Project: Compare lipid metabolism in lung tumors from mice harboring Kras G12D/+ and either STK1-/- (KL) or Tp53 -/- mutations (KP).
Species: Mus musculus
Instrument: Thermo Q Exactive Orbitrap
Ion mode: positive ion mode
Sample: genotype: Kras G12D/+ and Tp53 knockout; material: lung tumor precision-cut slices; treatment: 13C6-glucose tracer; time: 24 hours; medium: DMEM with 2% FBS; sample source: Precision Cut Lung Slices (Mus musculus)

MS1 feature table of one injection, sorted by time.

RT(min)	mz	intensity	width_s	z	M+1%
12.04	719.605	3.7e6	4	1	58
12.04	1477.136	3.2e6	6	1	60
12.04	704.522	3.0e6	6	1	53
12.04	928.832	2.7e6	7	1	68
12.04	858.600	2.5e6	8	1	70
12.04	1777.036	2.3e6	4	1	89
12.04	1462.122	2.1e6	4	1	99
12.04	625.519	1.9e6	5	-	-
12.04	601.519	1.5e6	4	-	-
12.04	837.547	1.2e6	4	-	-
12.04	902.028	1.1e6	3	2	127
12.04	970.785	1.1e6	7	-	-
12.04	994.786	1.1e6	7	1	74
12.04	789.546	1.0e6	8	-	-
12.04	763.625	9.6e5	5	-	-
12.04	779.579	8.7e5	4	-	-
12.04	900.801	8.1e5	6	-	-
12.04	863.617	7.7e5	5	-	-
12.04	1487.077	7.6e5	3	1	96
12.04	714.619	6.5e6	6	-	-
12.04	812.543	4.7e6	8	-	-
12.04	920.769	3.2e6	7	1	55
12.04	799.594	2.6e6	13	-	-
12.04	815.991	2.1e6	4	2	96
12.04	861.610	2.0e6	4	-	-
12.04	931.843	1.9e6	8	-	-
12.04	860.806	1.3e6	8	-	-
12.04	971.788	1.2e6	7	-	-
12.04	780.589	1.2e6	5	-	-
12.04	1630.978	1.1e6	5	-	-
12.04	903.812	1.1e6	4	-	-
12.04	743.577	1.0e6	6	-	-
12.04	734.966	8.9e5	5	-	-
12.04	551.503	8.5e5	5	-	-
12.05	796.584	5.8e6	10	1	48
12.05	1265.846	2.3e6	5	-	-
12.05	740.557	1.3e6	2	-	-
12.05	753.590	1.0e6	6	-	-
12.05	1194.818	1.0e6	4	1	96
12.05	1456.075	9.6e5	4	-	-
12.06	834.601	6.6e6	5	-	-
12.06	837.610	4.6e6	5	1	46
12.06	657.235	2.2e6	3	-	-
12.06	1432.111	2.0e6	3	1	86
12.06	774.543	1.8e6	6	-	-
12.06	846.754	1.7e6	7	1	72
12.06	974.750	9.7e5	4	-	-
12.06	804.573	8.7e5	4	-	-
12.07	820.584	7.0e6	4	1	52
12.07	1480.127	3.8e6	5	-	-
12.07	797.628	3.8e6	3	1	76
12.07	823.594	2.3e6	3	1	38
12.07	1574.146	2.1e6	3	1	79
12.07	1577.161	1.5e6	3	-	-
12.07	829.502	9.2e5	3	-	-
12.08	1476.097	3.7e6	4	1	105
12.08	1530.190	1.5e6	3	1	129
12.08	700.528	9.0e5	5	-	-
12.09	1465.170	5.6e6	4	1	92
12.09	1466.115	4.8e6	9	1	108
12.09	1408.075	3.1e6	5	1	78
12.09	1463.171	1.3e6	4	-	-
12.09	1532.103	8.1e5	3	-	-
12.10	1443.113	1.1e6	5	-	-
12.10	1507.180	7.7e5	4	-	-
12.11	677.531	1.1e6	7	-	-
12.11	1459.155	9.5e5	3	-	-
12.12	767.679	5.0e6	9	1	22
12.12	1516.189	1.3e6	5	-	-
12.12	1461.165	7.5e5	4	-	-
12.13	800.597	1.6e6	8	-	-
12.13	1512.277	9.5e5	5	-	-
12.14	769.581	3.2e6	3	-	-
12.14	1509.269	1.4e6	5	-	-
12.14	1515.097	1.4e6	5	-	-
12.15	1503.245	2.9e6	5	1	72
12.15	1496.047	1.6e6	5	1	116
12.15	1532.142	1.3e6	3	-	-
12.15	610.183	1.2e6	5	-	-
12.16	1526.146	8.2e6	9	1	102
12.16	770.509	1.5e6	5	-	-
12.17	775.595	5.4e6	6	-	-
12.17	752.538	3.4e6	5	-	-
12.17	1439.123	2.0e6	5	-	-
12.17	1426.085	1.8e6	3	1	84
12.17	1514.095	1.4e6	3	-	-
12.17	778.537	1.2e6	10	-	-
12.18	1510.159	2.7e6	6	1	77
12.18	676.528	2.0e6	7	-	-
12.18	1508.152	1.4e6	4	-	-
12.18	1429.094	1.2e6	3	-	-
12.18	551.503	1.1e6	4	-	-
12.18	1441.137	8.1e5	4	-	-
12.18	704.558	8.1e6	5	1	41
12.18	695.531	4.2e6	4	1	32
12.18	1490.092	3.6e6	4	1	88
12.19	754.537	4.9e6	5	1	46
12.19	816.589	3.6e6	5	1	54
12.19	776.598	2.0e6	5	1	45
12.19	1438.121	1.7e6	5	-	-
12.20	583.508	5.7e6	5	1	35
12.20	796.603	2.1e6	6	-	-
12.20	731.541	1.2e6	8	-	-
12.20	1417.047	9.2e5	4	-	-
12.20	502.292	7.6e5	7	-	-
12.21	1424.048	8.2e6	4	1	96
12.21	1434.089	5.2e6	5	1	82
12.21	1510.201	4.5e6	5	1	85
12.21	1492.111	4.1e6	4	-	-
12.21	1535.162	1.5e6	4	-	-
12.21	764.522	1.3e6	4	-	-
12.21	781.633	1.2e6	4	-	-
12.21	896.769	1.1e6	3	-	-
12.21	1478.078	9.6e5	4	-	-
12.22	1508.107	4.2e6	5	1	83
12.22	746.509	3.6e6	5	1	62
12.22	722.511	1.4e6	12	1	65
12.22	1551.154	1.2e6	2	-	-
12.23	553.568	4.6e6	5	1	42
12.23	571.579	3.8e6	5	1	36
12.23	1427.062	2.6e6	7	-	-
12.23	785.668	2.6e6	6	-	-
12.23	730.538	2.3e6	6	-	-
12.23	1514.214	2.0e6	5	1	81
12.23	1498.063	1.7e6	5	1	100
12.23	1517.223	1.6e6	6	1	92
12.23	669.334	1.3e6	3	-	-
12.23	1537.175	1.3e6	6	-	-
12.23	1400.046	1.3e6	4	1	81
12.24	1452.065	3.2e6	7	1	80
12.24	559.508	1.6e6	4	-	-
12.24	1534.119	1.6e6	9	1	81
12.24	790.685	1.1e6	6	-	-
12.24	1463.111	6.9e6	9	1	74
12.24	1536.217	5.3e6	5	1	80
12.24	787.675	2.4e6	6	1	61
12.24	822.600	1.2e6	5	-	-
12.24	1522.241	1.0e6	4	-	-
12.25	1533.209	5.4e6	5	1	82
12.25	1426.057	4.6e6	6	-	-
12.25	1552.166	3.3e6	5	1	90
12.25	780.651	2.5e6	8	-	-
12.25	781.654	2.5e6	6	1	61
12.25	1513.211	2.2e6	7	-	-
12.25	1428.070	1.6e6	5	1	89
12.25	1456.114	1.3e6	6	-	-
12.26	1442.058	4.0e6	5	1	77
12.26	564.534	1.7e6	7	-	-
12.26	791.688	1.5e6	8	-	-
12.26	1547.254	8.5e5	4	-	-
12.26	708.544	7.5e5	10	-	-
12.27	786.671	1.7e6	6	-	-
12.27	1418.059	1.5e6	5	1	72
12.28	818.605	8.5e6	8	1	57
12.28	1510.122	7.0e6	5	1	96
12.28	778.644	6.3e6	7	-	-
12.28	779.647	6.0e6	7	-	-
12.28	1481.125	6.0e6	4	1	60
12.28	1478.115	5.4e6	4	1	89
12.28	789.681	2.3e6	7	-	-
12.28	1556.187	2.3e6	12	-	-
12.28	585.524	2.2e6	5	1	40
12.28	546.524	1.7e6	8	1	47
12.28	1436.067	1.2e6	4	-	-
12.28	860.616	1.0e6	8	-	-
12.28	1466.056	9.0e5	6	-	-
12.29	785.577	5.7e6	13	1	49
12.29	731.580	3.2e6	7	-	-
12.29	1452.101	1.9e6	4	1	77
12.29	1455.108	1.4e6	5	-	-
12.29	1538.139	1.3e6	11	-	-
12.29	798.540	1.0e6	4	-	-
12.29	580.529	9.9e5	5	-	-
12.29	706.556	9.7e5	5	-	-
12.30	1554.180	4.1e6	8	-	-
12.30	728.572	1.2e6	5	-	-
12.30	780.553	1.1e6	14	-	-
12.31	1476.075	2.9e6	7	1	77
12.31	1557.194	2.3e6	7	1	72
12.31	1511.173	1.4e6	4	-	-
12.31	609.523	1.4e6	7	-	-
12.31	995.788	1.2e6	9	-	-
12.31	730.575	4.6e6	7	-	-
12.31	577.519	4.1e6	6	1	42
12.31	705.552	2.6e6	6	-	-
12.31	688.527	2.2e6	6	1	55
12.31	521.456	1.8e6	5	-	-
12.31	772.524	1.6e6	7	-	-
12.31	556.493	1.1e6	5	-	-
12.31	1501.082	9.9e5	7	-	-
12.31	814.557	9.1e5	4	-	-
12.31	522.524	9.0e5	5	-	-
12.32	1555.186	3.8e6	7	-	-
12.32	1508.161	2.1e6	4	1	86
12.32	1468.072	2.0e6	6	1	127
12.32	764.522	1.9e6	4	-	-
12.32	743.531	1.4e6	4	-	-
12.32	524.466	1.3e6	5	-	-
12.32	971.788	1.2e6	2	-	-
12.32	860.806	9.5e5	7	-	-
